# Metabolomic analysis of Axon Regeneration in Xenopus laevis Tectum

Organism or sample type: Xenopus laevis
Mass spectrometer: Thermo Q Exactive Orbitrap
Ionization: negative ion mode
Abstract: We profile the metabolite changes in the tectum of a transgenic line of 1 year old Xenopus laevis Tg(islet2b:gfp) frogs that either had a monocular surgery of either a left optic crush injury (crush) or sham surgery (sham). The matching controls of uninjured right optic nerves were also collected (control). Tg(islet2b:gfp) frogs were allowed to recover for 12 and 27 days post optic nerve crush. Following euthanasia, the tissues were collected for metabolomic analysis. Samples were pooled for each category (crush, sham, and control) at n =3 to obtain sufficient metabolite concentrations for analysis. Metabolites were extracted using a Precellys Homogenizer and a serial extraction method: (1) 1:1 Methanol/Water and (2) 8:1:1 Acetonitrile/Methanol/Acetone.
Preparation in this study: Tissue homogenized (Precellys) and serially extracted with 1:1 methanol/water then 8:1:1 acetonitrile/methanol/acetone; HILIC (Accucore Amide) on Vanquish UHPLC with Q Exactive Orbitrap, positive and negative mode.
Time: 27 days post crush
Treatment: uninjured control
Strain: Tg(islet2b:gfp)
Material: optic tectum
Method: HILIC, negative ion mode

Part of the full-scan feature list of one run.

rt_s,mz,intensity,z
328,264.9346,4.6e3,-
328,171.8703,4.5e3,-
328,146.9377,4.3e3,-
328,186.9176,4.1e3,-
328,96.9589,4.1e3,-
328,129.9748,4.0e3,-
328,162.9117,4.0e3,-
328,238.8581,3.9e3,-
328,204.9437,3.8e3,-
328,107.9927,3.8e3,-
328,384.9358,3.3e3,-
328,230.8997,3.3e3,-
328,242.9435,3.2e3,-
328,240.8553,3.0e3,-
328,208.9342,3.0e3,-
328,176.8887,2.7e3,-
328,240.9287,2.6e3,-
330,80.9736,4.5e4,-
334,162.8383,2.0e4,-
339,160.8412,4.7e4,-
339,162.8383,4.3e4,-
339,221.0526,3.7e4,-
339,170.9435,2.0e4,-
339,164.8353,1.5e4,-
339,223.0497,1.2e4,-
339,128.9585,9.9e3,-
339,104.9526,7.2e3,-
339,172.8672,5.5e3,-
339,240.9287,5.3e3,-
339,189.9310,4.9e3,-
339,134.8639,4.6e3,-
339,196.9465,4.4e3,-
339,134.8650,3.9e3,-
339,174.9553,3.7e3,-
339,194.9881,3.2e3,-
340,180.9724,5.8e4,-
340,80.9736,4.9e4,-
340,172.0873,3.5e4,-
340,102.9556,3.1e4,-
340,248.9605,2.9e4,-
340,231.0815,1.7e4,-
340,105.0182,1.6e4,-
340,238.9316,1.6e4,-
340,316.9480,1.3e4,-
340,190.9279,8.9e3,-
340,92.9268,8.3e3,-
340,170.8701,7.2e3,-
340,306.9194,6.4e3,-
340,172.9406,6.3e3,-
340,384.9357,6.1e3,-
340,94.9238,5.3e3,-
340,218.0932,5.0e3,-
340,210.0614,4.9e3,-
340,113.9878,4.6e3,-
340,374.9068,4.4e3,-
340,264.9346,4.1e3,-
340,258.9160,4.1e3,-
340,82.9528,3.7e3,-
340,119.0339,3.4e3,-
340,137.0082,3.3e3,-
340,129.9747,3.2e3,-
340,308.9164,2.9e3,-
346,102.9556,2.1e4,-
346,231.0815,1.1e4,-
346,162.8383,9.9e3,-
346,160.8412,9.4e3,-
346,228.9027,4.2e3,-
346,170.8701,3.9e3,-
346,164.8353,2.8e3,-
348,80.9736,3.4e4,-
348,92.0058,9.5e3,-
348,104.9527,7.5e3,-
348,93.0067,3.6e3,-
348,172.9406,3.5e3,-
348,240.9287,3.0e3,-
348,196.9465,2.6e3,-
349,306.9194,4.5e3,-
361,80.9736,2.9e4,-
361,104.9526,7.4e3,-
363,248.9605,5.7e4,1
363,172.0873,4.0e4,1
363,102.9556,3.2e4,-
363,160.8412,2.8e4,-
363,238.9316,2.5e4,-
363,162.8383,2.4e4,-
363,170.9435,2.4e4,-
363,221.0526,2.3e4,-
363,316.9480,2.2e4,-
363,231.0816,1.4e4,-
363,306.9193,1.4e4,-
363,105.0181,1.3e4,-
363,190.9279,1.2e4,-
363,208.0643,1.1e4,-
363,128.9585,1.1e4,-
363,384.9357,9.8e3,-
363,127.0002,9.4e3,-
363,223.0497,9.1e3,-
363,132.8668,9.1e3,-
363,374.9068,8.6e3,-
363,228.9027,8.4e3,-
363,170.8701,7.9e3,-
363,240.9286,7.4e3,-
363,172.9406,7.1e3,-
363,92.9268,7.1e3,-
363,160.9146,6.8e3,-
363,113.9878,6.3e3,-
363,258.9161,6.2e3,-
363,189.9310,5.9e3,-
363,196.9465,5.3e3,-
363,230.8998,5.2e3,-
363,194.9882,5.2e3,-
363,442.8945,4.9e3,-
363,129.9748,4.8e3,-
363,172.8672,4.7e3,-
363,174.9554,4.7e3,-
363,218.0932,4.7e3,-
363,185.0756,4.3e3,-
363,330.9638,4.2e3,-
363,264.9346,4.2e3,-
363,326.9038,4.2e3,-
363,452.9234,4.1e3,-
363,364.8780,3.9e3,-
363,299.0694,3.5e3,-
363,298.8875,3.4e3,-
363,257.9191,3.2e3,-
363,114.9888,3.1e3,-
363,308.9165,3.1e3,-
363,204.9437,3.1e3,-
363,376.9040,2.9e3,-
363,179.9021,2.8e3,-
364,80.9736,4.2e4,-
364,82.9706,1.6e4,-
364,94.9238,5.0e3,-
364,93.0067,5.0e3,-
364,91.0008,4.6e3,-
364,296.8905,3.8e3,-
367,262.9764,4.6e3,-
367,137.0082,4.3e3,-
369,80.9736,4.8e4,-
369,102.9556,3.1e4,-
369,92.0058,1.2e4,-
369,82.9528,6.6e3,-
370,160.8412,2.9e4,-
376,80.9735,4.3e3,-
377,160.8412,2.0e4,-
377,162.8383,1.9e4,-
377,170.9435,7.6e3,-
377,238.9316,6.4e3,-
377,102.9556,5.7e3,-
377,190.9279,5.3e3,-
377,127.0002,4.3e3,-
377,128.9585,3.6e3,-
377,105.0182,3.3e3,-
382,180.9724,5.2e4,-
382,160.8412,2.5e4,-
382,248.9605,2.5e4,-
382,162.8383,2.4e4,-
382,172.0873,2.4e4,-
382,170.9435,1.4e4,-
382,238.9316,1.1e4,-
382,82.9707,1.1e4,-
382,208.0643,9.9e3,-
382,316.9480,9.5e3,-
382,132.8668,7.0e3,-
382,170.8701,6.6e3,-
382,306.9195,6.2e3,-
382,82.9529,6.0e3,-
382,218.0932,4.1e3,-
382,240.9287,4.1e3,-
382,137.0082,3.1e3,-
382,210.0614,2.9e3,-
387,172.0873,4.0e4,1
387,248.9605,3.4e4,-
387,170.9435,2.2e4,-
387,82.9706,2.0e4,-
387,238.9316,1.5e4,-
387,316.9481,1.4e4,-
387,164.8353,1.2e4,-
387,306.9194,9.8e3,-
387,228.9027,7.2e3,-
387,82.9528,6.6e3,-
387,128.9585,6.4e3,-
387,172.9406,6.1e3,-
387,113.9878,5.7e3,-
387,210.0614,4.9e3,-
387,374.9068,4.7e3,-
387,240.9287,4.7e3,-
387,218.0932,4.6e3,-
387,129.9747,4.6e3,-
387,189.9309,4.4e3,-
387,231.0816,3.9e3,-
387,194.9882,3.7e3,-
388,221.0527,9.6e3,-
388,384.9358,5.7e3,-
388,127.0002,5.4e3,-
389,80.9736,4.7e4,-
389,208.0643,1.4e4,-
389,92.0058,1.1e4,-
389,132.8668,9.7e3,-
389,92.9268,9.4e3,-
389,190.9279,8.1e3,-
389,94.9238,5.6e3,-
395,170.9435,1.3e4,-
395,132.8668,7.7e3,-
396,160.8412,4.3e4,-
396,162.8383,4.3e4,-
396,164.8353,1.4e4,-
396,190.9279,8.7e3,-
396,134.8639,5.6e3,-
396,240.9286,3.5e3,-
400,102.9556,2.4e4,-
400,82.9706,1.3e4,-
400,105.0181,1.1e4,-
400,92.0058,9.9e3,-
400,92.9268,6.1e3,-
400,82.9529,5.3e3,-
406,160.8412,4.1e4,-
406,316.9481,1.0e4,-
406,190.9279,9.2e3,-
406,174.9554,3.3e3,-
407,180.9724,5.1e4,-
407,170.9435,1.6e4,-
407,208.0643,1.5e4,-
407,92.9268,1.1e4,-
407,258.9160,4.5e3,-
407,218.0932,4.3e3,-
407,172.9406,4.1e3,-
407,306.9194,4.1e3,-
407,210.0614,3.9e3,-
407,240.9287,3.3e3,-
408,80.9736,4.3e4,-
408,164.8353,1.3e4,-
408,238.9316,1.1e4,-
408,170.8701,8.3e3,-
408,172.8672,6.2e3,-
408,228.9027,4.2e3,-
408,129.9747,2.9e3,-
409,162.8383,3.8e4,-
409,248.9605,2.5e4,-
409,132.8668,9.4e3,-
409,134.8639,6.9e3,-
409,127.0002,4.6e3,-
409,194.9882,2.7e3,-
415,180.9724,2.6e4,-
415,102.9556,2.0e4,-
418,160.8412,5.6e4,-
418,162.8383,5.1e4,-
418,180.9724,4.5e4,1
418,172.0873,3.6e4,1
418,248.9605,2.4e4,-
418,170.9435,1.6e4,-
418,208.0643,1.5e4,1
418,132.8668,1.3e4,-
418,238.9316,1.2e4,-
418,134.8639,8.2e3,-
418,128.9585,7.6e3,-
418,104.9527,6.1e3,-
418,218.0932,4.2e3,-
421,80.9736,4.4e4,-
421,102.9556,2.5e4,-
421,105.0181,7.9e3,-
421,82.9529,7.6e3,-
421,172.8672,5.5e3,-
421,172.9406,5.0e3,-
421,221.0527,4.9e3,-
421,160.9146,4.6e3,-
421,228.9027,4.5e3,-
421,136.8621,4.3e3,-
421,180.8990,4.0e3,-
421,160.8429,4.0e3,-
421,94.9238,3.8e3,-
421,296.8905,3.6e3,-
421,264.9346,2.9e3,-
421,84.9499,2.7e3,-
423,164.8353,1.6e4,-
423,170.8701,9.9e3,-
423,316.9481,9.6e3,-
423,190.9279,8.0e3,-
423,127.0002,4.9e3,-
423,208.9342,4.2e3,-
423,258.9160,3.9e3,-
423,137.0082,3.8e3,-
428,162.8383,3.9e4,-
428,132.8668,1.2e4,-
428,316.9480,9.1e3,-
433,80.9736,5.9e4,-
433,180.9724,5.0e4,-
433,172.0873,3.9e4,-
433,102.9556,3.5e4,-
433,82.9706,2.1e4,-
433,208.0643,2.1e4,1
433,248.9605,2.1e4,-
433,170.9435,1.7e4,-
433,190.9279,1.3e4,-
433,104.9527,1.2e4,-
433,82.9528,1.2e4,-
433,170.8701,1.2e4,-
433,238.9315,1.1e4,-
433,134.8638,9.3e3,-
433,92.9268,9.0e3,-
433,172.8672,7.9e3,-
433,128.9585,7.3e3,-
433,172.9406,7.2e3,-
433,94.9238,6.2e3,-
433,174.9554,6.0e3,-
433,189.9310,5.5e3,-
433,258.9160,4.8e3,-
433,218.0932,4.1e3,-
433,230.8998,3.8e3,-
433,240.9286,3.7e3,-
435,180.9724,3.9e4,-
435,134.8640,9.5e3,-
435,306.9194,5.0e3,-
435,208.9342,4.4e3,-
435,136.8621,4.3e3,-
435,129.9747,4.0e3,-
435,127.0002,3.9e3,-
438,162.8382,5.7e4,-
438,102.9556,1.3e4,-
438,119.9458,3.3e3,-
443,180.9724,4.5e4,-
443,102.9556,3.5e4,-
443,172.0873,3.5e4,1
443,208.0643,1.9e4,-
443,82.9529,1.6e4,-
443,92.0058,1.6e4,-
443,170.9435,1.3e4,-
443,92.9268,1.1e4,-
443,238.9315,1.0e4,-
443,128.9585,6.7e3,-
443,160.9146,5.1e3,-
443,218.0932,4.5e3,-
443,306.9194,3.5e3,-
443,196.9465,3.0e3,-
443,264.9347,2.9e3,-
444,248.9605,2.3e4,-
444,164.8353,1.8e4,-
444,134.8638,1.2e4,-
444,316.9481,1.1e4,-
444,190.9279,8.3e3,-
444,384.9357,5.2e3,-
444,228.9027,4.8e3,-
444,158.8459,4.4e3,-
444,136.8620,4.3e3,-
444,127.0002,3.9e3,-
444,374.9068,3.1e3,-
444,161.8416,2.7e3,-
448,208.0643,1.3e4,-
448,105.0181,1.2e4,-
448,92.0058,9.8e3,-
448,170.9435,8.8e3,-
448,210.0614,4.2e3,-
450,162.8383,3.9e4,-
450,160.8412,3.7e4,-
459,238.9316,4.9e3,-
459,306.9193,2.8e3,-
461,162.8383,3.9e4,-
461,160.8412,3.9e4,-
461,208.0643,1.2e4,-
461,92.0058,9.6e3,-
461,132.8668,8.6e3,-
461,92.9268,8.5e3,-
461,134.8638,5.5e3,-
461,172.8672,3.7e3,-
468,180.9724,2.3e4,-
468,102.9556,7.6e3,-
468,134.8638,7.3e3,-
468,134.8648,4.8e3,-
472,80.9736,2.9e4,-
472,102.9556,1.4e4,-
472,82.9706,1.0e4,-
477,164.8354,2.6e4,-
477,248.9606,1.6e4,-
477,132.8668,1.6e4,-
477,238.9316,8.7e3,-
477,174.9554,6.9e3,-
477,316.9481,6.8e3,-
477,190.9279,6.1e3,-
477,235.0835,3.8e3,-
477,172.9406,3.7e3,-
477,384.9357,3.5e3,-
477,129.9747,3.2e3,-
477,221.0527,3.1e3,-
477,196.9466,2.9e3,-
482,160.8414,6.3e4,-
482,80.9736,6.2e4,-
482,96.9589,1.3e4,-
482,92.9268,1.1e4,-
482,158.9903,2.6e3,-
483,180.9724,3.2e4,1
483,102.9556,2.6e4,-
483,208.0643,1.9e4,1
483,248.9605,1.3e4,-
483,134.8639,7.7e3,-
483,164.9467,7.0e3,-
483,128.9585,5.7e3,-
483,170.8701,4.4e3,-
483,218.0932,3.9e3,-
483,137.0082,3.7e3,-
490,172.0873,5.0e4,-
